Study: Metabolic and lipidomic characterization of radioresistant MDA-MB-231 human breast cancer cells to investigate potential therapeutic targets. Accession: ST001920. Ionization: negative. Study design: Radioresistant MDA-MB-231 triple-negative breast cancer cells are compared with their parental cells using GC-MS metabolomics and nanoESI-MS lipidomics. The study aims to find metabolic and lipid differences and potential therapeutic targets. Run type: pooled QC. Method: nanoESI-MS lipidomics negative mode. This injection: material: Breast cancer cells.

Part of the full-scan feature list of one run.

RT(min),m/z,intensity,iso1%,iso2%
1.53,565.6,9.0e3,-,-
1.53,594.2,1.2e4,-,-
1.53,747.6,7.9e3,76,-
1.53,583.0,7.7e3,-,-
1.54,786.1,1.6e4,-,-
1.54,585.1,1.4e4,-,-
1.54,565.0,1.3e4,-,-
1.54,788.8,9.8e3,-,-
1.54,608.8,7.4e3,-,-
1.54,563.1,1.9e4,-,-
1.54,564.5,1.0e4,-,-
1.55,563.3,1.7e4,-,-
1.55,785.6,1.3e4,-,-
1.56,587.1,9.0e3,-,-
1.56,561.1,8.3e3,-,-
1.56,566.1,8.3e3,-,-
1.56,785.2,8.1e3,-,-
1.56,610.2,7.8e3,-,-
1.57,563.7,9.7e3,-,-
1.57,584.3,8.3e3,-,-
1.57,788.2,1.4e4,-,-
1.57,586.9,1.1e4,-,-
1.57,566.3,8.2e3,-,-
1.57,559.0,7.6e3,-,-
1.57,558.6,7.4e3,-,-
1.58,564.3,1.2e4,-,-
1.58,786.4,1.3e4,-,-
1.58,568.2,7.9e3,-,-
1.58,760.3,9.2e3,-,-
1.58,535.1,1.2e4,-,-
1.58,760.6,7.8e3,-,-
1.58,789.3,7.4e3,-,-
1.59,760.5,9.2e3,-,-
1.59,785.2,7.8e3,-,-
1.59,594.2,1.2e4,-,-
1.59,537.0,1.6e4,-,-
1.60,563.7,1.6e4,-,-
1.60,564.7,1.1e4,-,-
1.60,786.2,1.3e4,-,-
1.61,788.7,9.5e3,-,-
